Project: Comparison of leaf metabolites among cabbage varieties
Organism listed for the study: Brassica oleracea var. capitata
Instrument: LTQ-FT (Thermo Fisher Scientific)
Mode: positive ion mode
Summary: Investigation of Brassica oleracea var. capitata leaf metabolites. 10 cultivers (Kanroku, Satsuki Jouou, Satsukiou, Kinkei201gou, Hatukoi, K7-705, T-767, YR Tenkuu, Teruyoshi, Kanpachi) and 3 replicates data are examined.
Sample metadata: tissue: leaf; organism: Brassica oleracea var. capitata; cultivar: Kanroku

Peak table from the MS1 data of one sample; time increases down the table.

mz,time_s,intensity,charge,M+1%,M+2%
1123.718,1870,8.2e3,-,-,-
541.280,1872,2.7e4,-,-,-
540.605,1872,1.4e4,-,-,-
664.490,1872,1.3e4,-,-,-
608.267,1872,1.1e4,-,-,-
559.341,1872,6.3e3,-,-,-
249.206,1874,1.8e4,-,-,-
199.029,1874,1.1e4,-,-,-
1124.601,1874,9.6e3,-,-,-
376.042,1877,4.5e4,-,-,-
382.029,1877,2.2e4,-,-,-
811.439,1877,8.6e3,-,-,-
378.017,1877,7.6e3,-,-,-
540.938,1884,8.0e3,-,-,-
380.037,1886,1.6e4,-,-,-
540.623,1886,8.7e3,-,-,-
540.928,1886,6.8e3,-,-,-
811.902,1888,1.8e4,-,-,-
610.296,1890,1.7e4,-,-,-
142.097,1890,9.7e3,-,-,-
1118.794,1890,6.1e3,-,-,-
379.029,1891,1.3e4,-,-,-
309.997,1893,1.5e4,-,-,-
545.943,1896,1.2e4,-,-,-
819.416,1896,8.3e3,-,-,-
1101.763,1896,8.0e3,-,-,-
1146.752,1898,1.2e4,-,-,-
1104.705,1898,8.5e3,-,-,-
223.529,1898,6.9e3,-,-,-
726.378,1900,8.8e3,-,-,-
381.035,1902,3.4e4,-,-,-
607.264,1902,3.1e4,-,-,-
224.185,1902,1.5e4,-,-,-
143.118,1902,9.2e3,-,-,-
282.021,1902,8.1e3,-,-,-
811.439,1902,6.4e3,-,-,-
559.341,1902,5.9e3,-,-,-
249.206,1904,1.6e4,-,-,-
612.289,1904,9.2e3,-,-,-
378.039,1906,4.8e4,-,-,-
380.022,1906,2.2e4,-,-,-
308.000,1906,1.7e4,-,-,-
1034.509,1908,1.4e4,-,-,-
810.874,1910,4.2e4,-,-,-
811.901,1910,1.4e4,-,-,-
223.530,1910,9.8e3,-,-,-
726.345,1910,8.7e3,-,-,-
609.234,1912,7.9e3,-,-,-
469.360,1912,7.7e3,-,-,-
468.237,1914,2.6e4,-,-,-
1101.736,1914,1.2e4,-,-,-
377.046,1914,1.0e4,-,-,-
391.284,1914,8.9e3,-,-,-
1119.767,1916,6.3e3,-,-,-
626.279,1918,9.6e3,-,-,-
850.545,1920,9.1e3,-,-,-
1101.766,1920,8.1e3,-,-,-
376.042,1926,4.6e4,-,-,-
249.206,1926,1.7e4,-,-,-
223.526,1926,9.6e3,-,-,-
608.267,1926,9.0e3,-,-,-
249.201,1926,6.7e3,-,-,-
540.604,1928,1.1e4,-,-,-
727.329,1928,6.2e3,-,-,-
376.020,1928,5.5e3,-,-,-
926.469,1930,2.5e4,-,-,-
931.430,1930,2.2e4,-,-,-
224.185,1930,1.8e4,-,-,-
142.097,1930,1.4e4,-,-,-
266.232,1932,4.8e4,-,-,-
625.275,1932,2.3e4,-,-,-
726.506,1932,1.1e4,-,-,-
613.211,1932,9.2e3,-,-,-
470.342,1932,5.6e3,-,-,-
382.029,1934,2.0e4,-,-,-
266.235,1934,8.3e3,-,-,-
545.943,1936,1.3e4,-,-,-
1124.601,1936,1.2e4,-,-,-
708.467,1936,8.7e3,-,-,-
1141.657,1938,1.2e4,-,-,-
811.878,1938,9.3e3,-,-,-
495.097,1938,5.3e3,-,-,-
249.206,1940,1.8e4,-,-,-
693.448,1940,1.3e4,-,-,-
198.185,1940,1.1e4,-,-,-
540.927,1940,8.9e3,-,-,-
495.114,1942,2.2e4,-,-,-
241.074,1942,1.1e4,-,-,-
199.029,1942,9.7e3,-,-,-
378.049,1942,8.0e3,-,-,-
381.028,1945,6.3e3,-,-,-
810.955,1949,8.0e3,-,-,-
380.036,1951,1.8e4,-,-,-
382.029,1953,2.5e4,-,-,-
610.273,1953,2.3e4,-,-,-
540.622,1955,6.6e3,-,-,-
470.357,1957,3.8e4,-,-,-
541.281,1959,2.9e4,-,-,-
610.211,1959,1.6e4,-,-,-
469.347,1959,1.2e4,-,-,-
612.288,1959,9.2e3,-,-,-
1119.766,1961,9.4e3,-,-,-
610.296,1963,1.4e4,-,-,-
1141.654,1965,1.0e4,-,-,-
223.529,1965,7.5e3,-,-,-
381.035,1967,3.1e4,-,-,-
224.185,1967,1.6e4,-,-,-
309.997,1969,1.7e4,-,-,-
811.877,1969,8.5e3,-,-,-
551.351,1975,2.8e4,-,-,-
1119.649,1975,1.8e4,-,-,-
198.185,1975,9.8e3,-,-,-
1140.737,1975,4.6e3,-,-,-
378.039,1977,4.6e4,1,18,-
223.528,1977,1.1e4,-,-,-
249.206,1979,1.8e4,-,-,-
811.902,1981,9.9e3,-,-,-
1139.563,1981,5.0e3,-,-,-
1495.790,1983,1.7e4,-,-,-
142.097,1983,1.1e4,-,-,-
308.000,1985,1.8e4,-,-,-
380.038,1985,1.4e4,-,-,-
810.436,1987,1.8e4,-,-,-
224.185,1989,1.3e4,-,-,-
309.997,1989,1.2e4,-,-,-
1101.735,1989,8.8e3,-,-,-
378.016,1989,7.0e3,-,-,-
376.042,1991,4.7e4,-,-,-
469.347,1991,1.1e4,-,-,-
316.284,1993,2.6e4,-,-,-
834.522,1993,7.9e3,-,-,-
738.508,1993,6.0e3,-,-,-
493.117,1997,1.6e4,-,-,-
608.267,1997,1.1e4,-,-,-
727.509,1997,6.8e3,-,-,-
1118.793,1997,5.1e3,-,-,-
381.035,1999,3.1e4,-,-,-
1121.730,2001,1.6e4,-,-,-
811.440,2001,6.9e3,-,-,-
664.471,2001,5.4e3,-,-,-
224.185,2003,1.7e4,-,-,-
380.039,2003,1.3e4,-,-,-
551.330,2003,7.7e3,-,-,-
559.341,2005,6.8e3,-,-,-
1495.798,2007,1.3e4,-,-,-
308.000,2009,1.9e4,-,-,-
810.453,2009,1.1e4,-,-,-
1104.705,2009,1.1e4,-,-,-
223.532,2009,1.1e4,-,-,-
708.468,2009,9.4e3,-,-,-
1101.766,2009,8.9e3,-,-,-
315.093,2011,1.5e4,-,-,-
381.035,2013,2.9e4,-,-,-
612.289,2013,1.1e4,-,-,-
309.997,2015,1.8e4,-,-,-
1146.753,2015,1.4e4,-,-,-
540.604,2015,1.3e4,-,-,-
540.622,2015,9.5e3,-,-,-
810.955,2015,8.7e3,-,-,-
378.017,2015,8.5e3,-,-,-
833.502,2015,8.4e3,-,-,-
611.265,2015,7.8e3,-,-,-
249.201,2015,5.8e3,-,-,-
382.029,2019,2.0e4,-,-,-
1141.657,2019,1.1e4,-,-,-
377.046,2019,8.5e3,-,-,-
316.282,2021,4.2e4,-,-,-
266.232,2021,3.7e4,-,-,-
316.278,2021,3.3e4,-,-,-
728.365,2021,1.3e4,-,-,-
223.530,2021,1.0e4,-,-,-
316.287,2023,2.0e4,-,-,-
142.097,2023,8.5e3,-,-,-
379.044,2024,1.1e4,-,-,-
727.329,2026,1.1e4,-,-,-
1101.765,2026,1.0e4,-,-,-
843.454,2028,1.7e4,-,-,-
308.000,2028,1.5e4,-,-,-
612.289,2028,1.1e4,-,-,-
540.957,2028,7.9e3,-,-,-
726.345,2030,9.7e3,1,69,-
381.035,2032,3.3e4,-,-,-
1102.766,2032,8.0e3,-,-,-
382.029,2036,2.5e4,-,-,-
224.186,2036,1.3e4,-,-,-
143.118,2036,1.0e4,-,-,-
470.343,2036,5.6e3,-,-,-
224.185,2038,1.5e4,-,-,-
725.495,2038,9.1e3,-,-,-
381.035,2041,3.0e4,-,-,-
640.286,2041,1.1e4,-,-,-
378.017,2041,6.3e3,-,-,-
377.032,2045,1.7e4,-,-,-
223.527,2045,9.3e3,-,-,-
142.097,2047,1.0e4,-,-,-
541.281,2049,3.3e4,-,-,-
241.074,2049,1.4e4,-,-,-
236.176,2049,7.8e3,-,-,-
380.037,2051,1.9e4,-,-,-
239.212,2051,7.6e3,-,-,-
